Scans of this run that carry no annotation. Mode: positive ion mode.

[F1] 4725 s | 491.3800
473.3793 <1.000>
474.3278 <0.192>
431.3419 <0.185>
435.0620 <0.148>
403.3394 <0.140>
483.0184 <0.127>
433.2678 <0.114>
449.9121 <0.110>
392.3312 <0.108>
455.4413 <0.064>
417.2548 <0.061>
463.4631 <0.059>
432.1471 <0.055>
391.2891 <0.054>
333.2438 <0.053>
415.4497 <0.046>
363.3387 <0.045>
445.5338 <0.044>
419.4364 <0.043>
447.6563 <0.041>
361.2723 <0.040>
407.3762 <0.038>

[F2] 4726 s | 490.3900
391.2924 <1.000>
472.3735 <0.765>
445.4363 <0.546>
473.3461 <0.484>
450.0562 <0.251>
432.4092 <0.222>
471.6602 <0.161>
430.2984 <0.154>
360.3460 <0.143>
455.2950 <0.140>
454.4065 <0.126>
390.6703 <0.121>
427.3966 <0.116>
462.3447 <0.108>
447.4374 <0.103>
481.8279 <0.101>
355.1084 <0.100>
265.1656 <0.078>
431.2427 <0.077>
434.2586 <0.069>
141.1248 <0.060>
405.1620 <0.056>

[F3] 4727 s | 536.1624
299.0605 <1.000>
281.0499 <0.734>
149.0442 <0.547>
415.0349 <0.439>
344.9749 <0.248>
359.0269 <0.148>
167.0546 <0.122>
221.0834 <0.103>
223.0625 <0.098>
100.1118 <0.084>
341.0164 <0.083>
417.8562 <0.060>
476.8683 <0.059>
239.0938 <0.058>
326.9646 <0.056>
225.0417 <0.033>
147.0654 <0.025>
503.1061 <0.020>

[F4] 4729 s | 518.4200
500.4309 <1.000>
501.3598 <0.715>
419.3551 <0.711>
499.5988 <0.308>
460.5013 <0.298>
473.4317 <0.295>
455.4126 <0.247>
458.3702 <0.227>
483.3719 <0.214>
461.3489 <0.170>
459.4290 <0.169>
444.4589 <0.131>
387.3040 <0.104>
482.3586 <0.103>
442.4397 <0.093>
400.6630 <0.090>
415.4440 <0.083>
313.1804 <0.081>
437.3282 <0.079>
388.4587 <0.075>
357.2314 <0.074>
329.3691 <0.072>

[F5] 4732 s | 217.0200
157.0869 <1.000>
199.0706 <0.914>
173.0400 <0.603>
155.0486 <0.512>
175.9975 <0.366>
157.9472 <0.229>
185.1057 <0.156>
135.0375 <0.135>
175.1199 <0.130>
143.0580 <0.120>
200.1176 <0.119>
159.0898 <0.109>
171.0791 <0.097>
161.1180 <0.087>
129.0837 <0.074>
113.0512 <0.064>
147.0330 <0.059>
123.0841 <0.054>
167.0137 <0.053>
115.0648 <0.046>
184.0348 <0.044>
109.1490 <0.042>

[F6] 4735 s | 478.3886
433.3418 <1.000>
460.3963 <0.278>
461.2752 <0.109>
418.4699 <0.040>
469.7652 <0.031>
417.7835 <0.030>
420.3925 <0.029>
442.2470 <0.025>
434.4615 <0.023>
419.3817 <0.021>

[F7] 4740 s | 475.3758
419.2232 <1.000>
457.3537 <0.549>
289.1116 <0.203>
321.1666 <0.124>
458.2951 <0.119>
141.1308 <0.119>
239.1101 <0.116>
417.1888 <0.113>
317.2274 <0.106>
363.1960 <0.103>
387.2979 <0.099>
307.1197 <0.098>
169.0570 <0.092>
335.2730 <0.081>
415.2244 <0.077>
401.3457 <0.072>
238.0589 <0.070>
155.0245 <0.069>
303.2324 <0.064>
237.0760 <0.053>
418.4063 <0.049>
345.3350 <0.049>

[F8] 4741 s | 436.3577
391.2726 <1.000>
100.0688 <0.519>
418.2930 <0.218>
419.2640 <0.122>
322.9068 <0.049>
376.3508 <0.047>
324.9391 <0.046>
390.3253 <0.039>
417.3857 <0.036>
400.3750 <0.030>
378.4187 <0.028>
392.1816 <0.025>
401.2444 <0.025>
324.0295 <0.024>
337.2589 <0.023>
306.1618 <0.022>
113.0878 <0.021>

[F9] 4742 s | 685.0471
430.1595 <1.000>
429.0624 <0.946>
667.5985 <0.373>
666.6693 <0.330>
355.0840 <0.208>
356.0799 <0.200>
342.0548 <0.148>
341.0774 <0.146>
627.5572 <0.112>
631.1113 <0.102>
625.5126 <0.102>
491.0317 <0.091>
649.2387 <0.086>
626.7988 <0.073>
553.5654 <0.062>
221.0676 <0.060>
586.6047 <0.055>
445.1666 <0.052>
650.2798 <0.051>
569.4257 <0.048>
611.4386 <0.046>
639.5440 <0.046>

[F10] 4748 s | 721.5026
184.0725 <1.000>
185.0761 <0.115>
100.1119 <0.076>
97.0660 <0.032>
703.4370 <0.032>
647.1600 <0.032>
592.3827 <0.032>
647.5068 <0.031>
117.0294 <0.031>
438.2248 <0.030>
520.5784 <0.029>
323.0779 <0.029>
468.5589 <0.028>
369.7155 <0.028>
313.7900 <0.027>
682.9443 <0.027>
110.9472 <0.023>

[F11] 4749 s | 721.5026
703.5288 <1.000>
661.5042 <0.880>
663.5774 <0.267>
704.6151 <0.264>
184.0733 <0.245>
647.4225 <0.219>
591.3882 <0.162>
685.6592 <0.148>
686.8478 <0.128>
533.3856 <0.127>
589.5609 <0.126>
597.4369 <0.126>
531.5887 <0.126>
623.6118 <0.124>
633.4896 <0.119>
603.5734 <0.097>
664.5161 <0.096>
537.4058 <0.095>
595.5056 <0.093>
577.4670 <0.090>
547.4264 <0.088>
235.1272 <0.087>

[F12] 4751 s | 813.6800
184.0190 <1.000>
795.7588 <0.360>
628.6041 <0.257>
753.7604 <0.058>
754.7227 <0.048>
794.7878 <0.037>
796.7465 <0.035>
627.7397 <0.026>
755.7831 <0.025>
739.3971 <0.020>

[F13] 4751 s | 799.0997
184.0726 <1.000>
429.0634 <0.436>
739.5555 <0.222>
146.9814 <0.192>
100.1119 <0.157>
593.5848 <0.151>
314.9251 <0.090>
185.0761 <0.078>
181.0825 <0.063>
246.9962 <0.054>
311.0573 <0.053>
495.6549 <0.051>
118.9492 <0.049>
344.0640 <0.043>
190.9942 <0.037>

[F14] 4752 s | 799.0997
739.7047 <1.000>
781.7970 <0.715>
740.6544 <0.544>
780.7874 <0.486>
184.1245 <0.271>
755.5271 <0.181>
738.1091 <0.147>
741.5811 <0.117>
429.1746 <0.111>
605.2980 <0.109>
782.6885 <0.102>
657.6326 <0.097>
763.8813 <0.086>
524.5145 <0.076>
669.4814 <0.074>
427.2158 <0.072>
547.5194 <0.071>
764.7570 <0.064>
756.6339 <0.061>
525.4607 <0.058>
763.0732 <0.056>
711.7086 <0.054>

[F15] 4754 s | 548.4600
100.1118 <1.000>
101.1149 <0.109>
306.1412 <0.059>
97.0640 <0.045>
305.1335 <0.043>
95.0854 <0.043>
123.0800 <0.040>
326.9338 <0.036>
494.5961 <0.035>
113.0581 <0.035>
149.1211 <0.031>
544.3915 <0.031>
441.0762 <0.029>
175.0926 <0.029>
94.0818 <0.027>
98.0051 <0.027>

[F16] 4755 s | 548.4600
530.4203 <1.000>
531.3314 <0.525>
449.4219 <0.392>
488.3773 <0.242>
418.2401 <0.188>
490.2511 <0.163>
475.5073 <0.149>
448.3474 <0.142>
512.3240 <0.125>
305.1446 <0.114>
513.4020 <0.112>
306.1469 <0.106>
491.2303 <0.103>
493.4087 <0.094>
506.4629 <0.088>
503.4085 <0.071>
532.5510 <0.068>
502.5039 <0.065>
520.5227 <0.063>
341.3275 <0.061>
408.2887 <0.058>
417.3865 <0.055>

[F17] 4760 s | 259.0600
241.1214 <1.000>
242.2119 <0.465>
217.1219 <0.464>
199.2153 <0.406>
231.0908 <0.242>
201.2093 <0.235>
203.2493 <0.118>
156.8862 <0.102>
184.9890 <0.102>
175.0918 <0.098>
227.2598 <0.088>
213.0808 <0.078>
170.0092 <0.077>
123.1056 <0.075>
113.0250 <0.074>
147.1134 <0.070>
230.1109 <0.067>
189.1097 <0.060>
177.1405 <0.054>
198.2403 <0.054>
183.0225 <0.046>
138.0855 <0.046>

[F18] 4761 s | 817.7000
184.0103 <1.000>
799.7523 <0.406>
184.9369 <0.189>
800.6078 <0.129>
757.5858 <0.101>
759.6368 <0.094>
799.1235 <0.075>
186.1003 <0.068>
687.5889 <0.058>
632.7585 <0.055>
758.5044 <0.051>
677.7771 <0.047>
760.6957 <0.038>
676.7163 <0.032>
571.3981 <0.029>
631.6368 <0.029>
671.5570 <0.029>
729.6947 <0.028>
775.7960 <0.026>
699.6429 <0.026>
531.6080 <0.023>
782.8715 <0.023>

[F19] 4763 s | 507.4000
462.3711 <1.000>
489.4760 <0.800>
450.0349 <0.261>
447.3783 <0.177>
471.5127 <0.138>
449.3519 <0.122>
490.4728 <0.102>
448.5083 <0.080>
488.7270 <0.072>
419.3951 <0.065>
407.4073 <0.050>
463.3851 <0.043>
443.5068 <0.035>
271.1614 <0.035>
445.4902 <0.032>
477.5049 <0.030>
472.4852 <0.030>
405.3470 <0.029>
335.2341 <0.027>
225.1051 <0.026>
249.2596 <0.026>
498.2561 <0.025>

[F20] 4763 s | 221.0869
221.0867 <1.000>
118.9832 <0.864>
161.0299 <0.509>
179.0404 <0.179>
104.9677 <0.094>
116.9676 <0.070>
132.9987 <0.051>
102.9520 <0.041>
160.9260 <0.030>
90.9520 <0.024>
136.9938 <0.022>

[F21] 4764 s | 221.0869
203.1557 <1.000>
161.0157 <0.367>
179.1509 <0.168>
193.1682 <0.130>
204.0608 <0.128>
175.1045 <0.128>
165.0529 <0.094>
137.1059 <0.080>
185.1220 <0.067>
177.2249 <0.048>
178.1462 <0.047>
111.1220 <0.043>
151.0489 <0.040>
121.1595 <0.036>
164.1208 <0.035>
133.0761 <0.035>
147.1653 <0.033>
150.0350 <0.031>
176.0302 <0.026>
118.9686 <0.025>

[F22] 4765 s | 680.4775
662.4560 <1.000>
663.4688 <0.361>
624.4882 <0.299>
627.1643 <0.157>
620.6118 <0.110>
645.4849 <0.101>
622.5815 <0.085>
617.6134 <0.077>
621.5876 <0.056>
606.3283 <0.056>
644.4069 <0.054>
568.3922 <0.049>
634.7701 <0.043>
635.7220 <0.041>
623.6096 <0.040>
311.3361 <0.036>
608.5221 <0.032>
567.6002 <0.030>
550.4446 <0.030>
671.4862 <0.027>
518.5906 <0.027>
607.3345 <0.025>

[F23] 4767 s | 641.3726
623.5379 <1.000>
195.0464 <0.312>
622.5742 <0.283>
283.3113 <0.279>
624.6218 <0.279>
581.4124 <0.211>
583.3740 <0.188>
565.3992 <0.126>
511.4099 <0.124>
351.3324 <0.117>
553.3684 <0.106>
479.3083 <0.101>
605.4176 <0.092>
405.3575 <0.088>
329.1964 <0.087>
606.6385 <0.087>
284.2350 <0.085>
255.2225 <0.083>
604.3928 <0.080>
567.4216 <0.080>
582.3688 <0.080>
311.2423 <0.078>

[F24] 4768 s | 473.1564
195.0349 <1.000>
237.0819 <0.348>
116.9676 <0.202>
417.2158 <0.108>
103.0750 <0.102>
361.1548 <0.081>
267.1193 <0.046>
100.1120 <0.040>
255.1184 <0.028>
341.1568 <0.027>
209.0790 <0.026>
376.8442 <0.025>
296.9390 <0.025>
195.0986 <0.023>
325.1622 <0.022>
123.0414 <0.022>
231.2896 <0.021>

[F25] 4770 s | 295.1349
237.0624 <1.000>
277.1920 <0.867>
235.1275 <0.144>
207.1233 <0.120>
259.2863 <0.119>
123.1021 <0.100>
278.1844 <0.088>
253.1464 <0.072>
149.1826 <0.068>
137.0483 <0.063>
249.2431 <0.051>
159.1530 <0.042>
183.1043 <0.041>
151.1046 <0.039>
221.1552 <0.039>
177.1622 <0.037>
195.1990 <0.037>
267.2109 <0.036>
251.1963 <0.034>
141.0126 <0.033>
179.1100 <0.032>
191.1842 <0.032>

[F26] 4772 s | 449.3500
291.1303 <1.000>
290.1570 <0.896>
431.3641 <0.852>
142.0784 <0.698>
141.0549 <0.692>
289.1584 <0.329>
308.1808 <0.317>
309.1809 <0.314>
99.0833 <0.201>
389.3526 <0.186>
143.1114 <0.152>
391.3554 <0.137>
86.1027 <0.111>
432.3464 <0.086>
361.3159 <0.085>
413.2942 <0.085>
433.1284 <0.069>
307.3267 <0.059>
148.9448 <0.056>
333.2533 <0.052>
123.1022 <0.052>
375.2230 <0.049>

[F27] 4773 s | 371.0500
329.0069 <1.000>
354.9797 <0.816>
259.1348 <0.593>
353.1865 <0.385>
195.0091 <0.225>
128.9931 <0.161>
241.1143 <0.131>
352.4196 <0.117>
146.9817 <0.115>
311.1332 <0.109>
294.9744 <0.104>
268.2631 <0.076>
255.1292 <0.051>
269.0603 <0.044>
313.1726 <0.038>
325.2310 <0.035>
237.1170 <0.035>
335.2577 <0.034>
283.1605 <0.033>
253.0351 <0.032>
111.0798 <0.031>
297.1621 <0.029>

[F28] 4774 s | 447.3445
289.0754 <1.000>
141.0716 <0.740>
307.1881 <0.336>
85.1157 <0.188>
99.0764 <0.165>
148.9559 <0.055>

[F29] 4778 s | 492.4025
448.3307 <1.000>
447.3654 <0.142>
475.3679 <0.137>
433.2997 <0.041>
449.2662 <0.023>
476.4852 <0.021>
457.4658 <0.021>

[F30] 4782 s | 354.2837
103.0603 <1.000>
175.0622 <0.710>
337.2115 <0.311>
336.3692 <0.085>

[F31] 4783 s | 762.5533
184.0726 <1.000>
100.1119 <0.938>
551.3264 <0.146>
607.3893 <0.099>
495.2640 <0.075>
185.0762 <0.042>
663.4493 <0.026>
124.9994 <0.024>

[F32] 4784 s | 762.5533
663.4613 <1.000>
183.9988 <0.245>
607.4084 <0.070>
744.7219 <0.062>
664.0658 <0.055>
577.5671 <0.032>

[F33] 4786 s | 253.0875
210.9806 <1.000>
235.1551 <0.683>
195.0324 <0.269>
193.0633 <0.161>
169.0024 <0.098>
207.1755 <0.075>
197.1059 <0.063>
123.0974 <0.050>
179.1549 <0.046>
235.9610 <0.040>
137.1162 <0.031>
165.1479 <0.030>
175.1370 <0.027>
181.1485 <0.026>
153.1904 <0.024>
151.1084 <0.024>
225.2000 <0.021>

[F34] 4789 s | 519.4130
501.3815 <1.000>
459.3718 <0.227>
502.4182 <0.170>
461.3579 <0.167>
445.2802 <0.146>
255.1115 <0.083>
420.3904 <0.074>
457.4905 <0.070>
462.3210 <0.065>
431.2728 <0.065>
483.4474 <0.064>
313.1855 <0.061>
281.2592 <0.058>
503.2215 <0.058>
389.3304 <0.057>
443.1856 <0.056>
474.2393 <0.054>
267.2475 <0.050>
460.2876 <0.047>
405.3864 <0.042>
425.2779 <0.042>
477.4349 <0.041>

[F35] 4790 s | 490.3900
391.2767 <1.000>
472.3000 <0.963>
473.3266 <0.562>
445.4250 <0.321>
455.2484 <0.210>
432.3267 <0.153>
454.2081 <0.138>
450.0477 <0.112>
430.2550 <0.109>
433.3358 <0.092>
427.2601 <0.084>
434.2881 <0.083>
355.2826 <0.075>
453.1912 <0.073>
431.2281 <0.067>
402.2302 <0.061>
371.2068 <0.060>
416.3341 <0.058>
290.2336 <0.053>
392.0628 <0.049>
376.3920 <0.047>
148.9737 <0.046>

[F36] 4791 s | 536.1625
299.0603 <1.000>
281.0498 <0.729>
149.0441 <0.554>
415.0346 <0.401>
344.9746 <0.253>
359.0269 <0.160>
167.0545 <0.144>
221.0830 <0.121>
223.0625 <0.095>
341.0164 <0.091>
100.1117 <0.075>
417.8538 <0.059>
476.8687 <0.052>
239.0932 <0.052>
326.9639 <0.049>
225.0412 <0.037>
147.0648 <0.036>
355.0690 <0.024>

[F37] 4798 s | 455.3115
455.3156 <1.000>
437.3010 <0.284>
438.3626 <0.123>
395.2219 <0.112>
315.2206 <0.067>
397.2515 <0.054>
329.1795 <0.050>
325.1794 <0.049>
209.0702 <0.045>
419.3597 <0.043>
367.2602 <0.043>
381.2846 <0.040>
267.1113 <0.035>
356.4240 <0.031>
399.2596 <0.031>
410.4369 <0.030>
283.1475 <0.028>
420.4392 <0.025>
413.3369 <0.024>
295.1646 <0.023>
377.2570 <0.023>
265.0782 <0.022>

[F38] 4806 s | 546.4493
447.3788 <1.000>
529.4415 <0.170>
528.6312 <0.127>
511.4888 <0.047>
510.5537 <0.039>
488.3729 <0.036>
501.4781 <0.026>
432.3743 <0.025>
446.0450 <0.022>

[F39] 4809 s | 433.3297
275.0900 <1.000>
289.1160 <0.906>
141.1009 <0.629>
320.9057 <0.575>
127.0645 <0.550>
322.9406 <0.437>
85.1038 <0.328>
293.1183 <0.264>
307.1834 <0.252>
415.3870 <0.243>
99.0823 <0.208>
148.9806 <0.192>
318.9767 <0.096>
210.9283 <0.070>
416.2890 <0.062>
208.9667 <0.044>
373.3450 <0.040>
275.7052 <0.026>
397.2579 <0.024>
345.0417 <0.024>
389.3321 <0.023>
167.1132 <0.021>

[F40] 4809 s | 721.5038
184.0723 <1.000>
185.0758 <0.126>
100.1119 <0.076>
181.0830 <0.038>
385.2251 <0.037>
123.0409 <0.036>
668.0630 <0.032>
289.1906 <0.031>
333.2002 <0.031>
634.9220 <0.030>
131.8791 <0.030>
635.4156 <0.028>
485.4208 <0.027>
111.9631 <0.027>
186.9285 <0.026>
91.0095 <0.026>
523.5770 <0.025>
155.0782 <0.024>
429.9728 <0.024>

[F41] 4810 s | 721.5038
703.4834 <1.000>
661.4637 <0.389>
184.0459 <0.346>
704.4426 <0.192>
663.6934 <0.156>
517.4658 <0.141>
633.4192 <0.137>
605.4922 <0.135>
597.5947 <0.125>
623.5856 <0.113>
463.3514 <0.112>
589.4827 <0.110>
549.4882 <0.096>
591.2831 <0.093>
621.4254 <0.089>
181.0596 <0.087>
645.5704 <0.086>
687.2092 <0.083>
647.6174 <0.079>
685.5845 <0.079>
479.3420 <0.073>
415.2914 <0.069>

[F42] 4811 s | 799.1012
184.0723 <1.000>
429.0646 <0.547>
739.5571 <0.193>
146.9810 <0.167>
100.1118 <0.125>
185.0746 <0.122>
593.5846 <0.120>
355.4146 <0.069>
195.0297 <0.067>
427.0501 <0.063>
755.5107 <0.062>
214.8375 <0.062>
192.1115 <0.060>
152.8171 <0.059>
181.9111 <0.057>
437.0339 <0.057>
415.0382 <0.055>
96.8629 <0.055>
250.0465 <0.055>
392.2440 <0.055>
95.8570 <0.052>
124.0393 <0.049>

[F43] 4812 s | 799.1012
739.7312 <1.000>
781.7803 <0.661>
740.6511 <0.442>
780.7732 <0.380>
755.6329 <0.233>
184.0878 <0.175>
756.7471 <0.134>
737.9832 <0.127>
657.6947 <0.113>
429.1647 <0.112>
524.7039 <0.103>
605.1580 <0.100>
711.6863 <0.098>
782.4310 <0.095>
616.6978 <0.092>
525.5837 <0.082>
741.8806 <0.082>
763.6300 <0.074>
739.0554 <0.074>
547.2222 <0.063>
710.3162 <0.052>
551.5861 <0.052>

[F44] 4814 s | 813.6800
183.9949 <1.000>
795.6844 <0.409>
628.5918 <0.263>
753.6256 <0.061>
755.7469 <0.051>
627.7881 <0.047>
754.7910 <0.032>
673.5276 <0.028>
796.7234 <0.027>

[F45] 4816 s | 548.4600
530.3772 <1.000>
531.3400 <0.439>
449.3545 <0.395>
488.2871 <0.213>
448.1635 <0.192>
490.1987 <0.173>
475.4599 <0.134>
490.9934 <0.101>
503.3881 <0.099>
512.3040 <0.093>
306.1312 <0.092>
493.2672 <0.082>
506.4040 <0.081>
492.3205 <0.075>
467.2640 <0.070>
513.3088 <0.064>
305.1534 <0.064>
463.3280 <0.063>
418.2876 <0.059>
489.1738 <0.057>
474.3554 <0.055>
461.4538 <0.055>

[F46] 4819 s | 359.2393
341.1962 <1.000>
342.2243 <0.422>
317.1101 <0.284>
299.2019 <0.273>
285.1811 <0.220>
271.1404 <0.201>
123.1106 <0.153>
197.0015 <0.140>
211.0663 <0.113>
324.1075 <0.112>
137.0487 <0.097>
323.2356 <0.096>
163.1360 <0.090>
255.1324 <0.088>
303.1723 <0.086>
314.2031 <0.085>
261.0672 <0.076>
237.2443 <0.074>
235.0595 <0.072>
249.1934 <0.070>
241.2061 <0.068>
325.2174 <0.068>

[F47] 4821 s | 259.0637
241.1600 <1.000>
199.1105 <0.538>
217.1593 <0.530>
242.2094 <0.442>
185.1105 <0.275>
156.9943 <0.185>
215.1334 <0.166>
214.0951 <0.148>
223.1295 <0.108>
203.0918 <0.102>
227.1879 <0.070>
250.1467 <0.067>
123.1349 <0.063>
139.1294 <0.063>
231.1881 <0.056>
189.1949 <0.053>
188.0803 <0.049>
163.1944 <0.049>
201.2087 <0.043>
216.1027 <0.042>
175.1601 <0.040>
109.1352 <0.038>

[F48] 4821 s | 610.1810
355.0682 <1.000>
285.0084 <0.302>
221.0833 <0.280>
299.0605 <0.199>
149.0442 <0.164>
281.0498 <0.134>
239.0937 <0.132>
400.9833 <0.106>
283.2618 <0.086>
415.0343 <0.079>
418.9939 <0.078>
344.9748 <0.046>
100.1117 <0.040>
266.9972 <0.040>
167.0542 <0.039>
225.0413 <0.022>
489.0548 <0.022>

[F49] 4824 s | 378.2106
360.3464 <1.000>
361.2515 <0.635>
318.2209 <0.369>
343.2255 <0.313>
359.4333 <0.236>
320.2418 <0.214>
248.2444 <0.214>
100.1077 <0.207>
319.1222 <0.202>
114.9713 <0.173>
333.3040 <0.173>
111.1205 <0.155>
112.9952 <0.155>
342.3799 <0.154>
97.0489 <0.139>
123.0062 <0.112>
157.1394 <0.093>
335.3666 <0.091>
279.3101 <0.091>
195.1443 <0.090>
262.2814 <0.090>
249.1597 <0.086>

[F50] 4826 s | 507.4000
462.4017 <1.000>
489.4964 <0.791>
447.2712 <0.210>
450.0861 <0.175>
461.3923 <0.164>
471.5230 <0.116>
449.3435 <0.089>
490.4904 <0.082>
448.3399 <0.073>
419.4139 <0.060>
433.4619 <0.055>
488.4926 <0.049>
377.3485 <0.037>
335.2646 <0.030>
463.3483 <0.030>
407.3871 <0.026>
349.3521 <0.024>
253.2050 <0.024>
225.1066 <0.024>
255.2679 <0.024>
289.2375 <0.024>
375.4142 <0.023>

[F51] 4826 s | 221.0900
221.0868 <1.000>
118.9833 <0.503>
161.0299 <0.395>
179.0405 <0.119>
104.9677 <0.053>
116.9676 <0.041>
132.9987 <0.032>
160.9262 <0.027>
102.9520 <0.022>
90.9520 <0.012>
136.9937 <0.011>

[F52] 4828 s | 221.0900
203.1625 <1.000>
161.1020 <0.405>
175.2116 <0.161>
193.2213 <0.117>
165.1851 <0.109>
179.1263 <0.098>
204.1666 <0.097>
109.1480 <0.075>
137.0573 <0.069>
123.1413 <0.067>
58.9973 <0.061>
159.1809 <0.050>
149.0534 <0.043>
153.1685 <0.036>
147.1247 <0.036>
125.0833 <0.034>
138.9122 <0.032>
189.1775 <0.032>
155.1766 <0.030>
164.1744 <0.030>
180.0252 <0.027>
186.1265 <0.024>

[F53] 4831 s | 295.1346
237.0131 <1.000>
277.1484 <0.870>
235.0801 <0.144>
259.2028 <0.107>
123.0945 <0.089>
253.1044 <0.089>
249.2302 <0.078>
207.0811 <0.072>
149.0682 <0.071>
267.2203 <0.059>
238.0355 <0.053>
136.9983 <0.053>
278.2230 <0.052>
221.0844 <0.048>
179.0574 <0.045>
151.0924 <0.042>
263.2232 <0.041>
159.0912 <0.041>
276.3284 <0.041>
177.1526 <0.037>
217.0830 <0.035>
181.0974 <0.034>

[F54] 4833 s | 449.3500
291.1258 <1.000>
290.1360 <0.821>
431.3467 <0.818>
141.0445 <0.616>
142.0347 <0.514>
289.0938 <0.383>
309.1433 <0.324>
308.1500 <0.261>
449.3455 <0.239>
85.0626 <0.228>
389.1970 <0.200>
99.0956 <0.185>
143.0629 <0.105>
432.4796 <0.104>
433.1974 <0.099>
361.2824 <0.096>
100.0795 <0.073>
391.3356 <0.065>
413.4140 <0.064>
307.1001 <0.061>
430.3832 <0.058>
375.2926 <0.055>

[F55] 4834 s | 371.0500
328.9510 <1.000>
355.0448 <0.612>
259.1396 <0.583>
353.1646 <0.382>
194.9608 <0.235>
241.0609 <0.202>
146.9938 <0.156>
128.9839 <0.146>
311.0148 <0.119>
352.2856 <0.108>
294.9665 <0.102>
268.2751 <0.075>
354.3342 <0.069>
255.0868 <0.041>
106.1100 <0.039>
283.0721 <0.037>
313.1245 <0.036>
111.0592 <0.036>
355.8416 <0.035>
100.0750 <0.033>
310.3069 <0.027>
309.3676 <0.027>

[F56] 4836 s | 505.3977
487.3603 <1.000>
445.3711 <0.282>
488.3297 <0.186>
447.2030 <0.168>
417.3288 <0.125>
431.3423 <0.116>
496.6931 <0.101>
469.4442 <0.080>
459.4636 <0.076>
460.3768 <0.073>
429.3781 <0.066>
447.9901 <0.066>
363.3010 <0.066>
446.2433 <0.058>
311.2093 <0.056>
375.2196 <0.054>
335.2443 <0.053>
345.1821 <0.050>
307.2521 <0.048>
391.3125 <0.042>
475.2998 <0.040>
123.0419 <0.039>

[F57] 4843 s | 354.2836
103.0753 <1.000>
175.0291 <0.740>
337.2284 <0.320>

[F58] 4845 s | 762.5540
184.0725 <1.000>
100.1119 <0.912>
551.3262 <0.141>
607.3887 <0.106>
495.2641 <0.072>
185.0761 <0.036>
124.9993 <0.026>
663.4525 <0.025>

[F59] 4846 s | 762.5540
663.4700 <1.000>
183.9885 <0.200>
607.3892 <0.089>
744.7542 <0.048>
577.5790 <0.039>
744.0819 <0.025>
702.5500 <0.024>
664.4154 <0.021>

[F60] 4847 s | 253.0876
210.9615 <1.000>
235.1415 <0.524>
195.0385 <0.174>
192.9992 <0.161>
217.1218 <0.110>
168.9493 <0.060>
207.2184 <0.049>
151.1236 <0.040>
123.0763 <0.036>
197.0778 <0.035>
137.0440 <0.029>
175.0244 <0.024>
179.0807 <0.021>

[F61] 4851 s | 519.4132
501.4775 <1.000>
459.3474 <0.242>
461.2796 <0.194>
502.3702 <0.192>
474.4216 <0.158>
445.2853 <0.140>
503.1617 <0.122>
457.3960 <0.121>
500.4920 <0.110>
431.4443 <0.110>
387.2649 <0.099>
253.0978 <0.099>
420.4127 <0.081>
475.5176 <0.080>
281.1255 <0.079>
419.4007 <0.071>
313.1838 <0.065>
473.4460 <0.062>
239.0837 <0.060>
325.1523 <0.060>
327.2228 <0.059>
477.3527 <0.059>

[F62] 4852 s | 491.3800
473.3279 <1.000>
431.2971 <0.258>
455.2340 <0.129>
433.4068 <0.120>
482.7360 <0.103>
403.3443 <0.097>
474.4076 <0.096>
417.3184 <0.089>
392.3143 <0.087>
449.9474 <0.074>
434.9980 <0.062>
361.3586 <0.061>
446.2530 <0.054>
391.3030 <0.054>
329.2166 <0.047>
445.2961 <0.046>
211.0818 <0.043>
432.3877 <0.041>
349.3292 <0.041>
285.1678 <0.040>
137.0181 <0.039>
319.1308 <0.039>

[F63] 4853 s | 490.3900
472.4408 <1.000>
473.2741 <0.731>
391.3901 <0.717>
445.3998 <0.376>
450.1089 <0.269>
455.2576 <0.210>
430.3518 <0.175>
390.7213 <0.152>
427.3203 <0.142>
433.1553 <0.129>
402.2255 <0.129>
432.3293 <0.126>
429.4540 <0.105>
123.0878 <0.101>
454.3675 <0.101>
431.4175 <0.087>
290.2290 <0.085>
307.3167 <0.082>
453.1199 <0.073>
237.1245 <0.066>
195.1019 <0.065>
434.3383 <0.065>

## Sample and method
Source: Mus musculus
MS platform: LTQ Orbitrap Velos
Method: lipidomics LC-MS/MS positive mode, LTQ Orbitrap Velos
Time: 4 days
Material: lung
Dataset: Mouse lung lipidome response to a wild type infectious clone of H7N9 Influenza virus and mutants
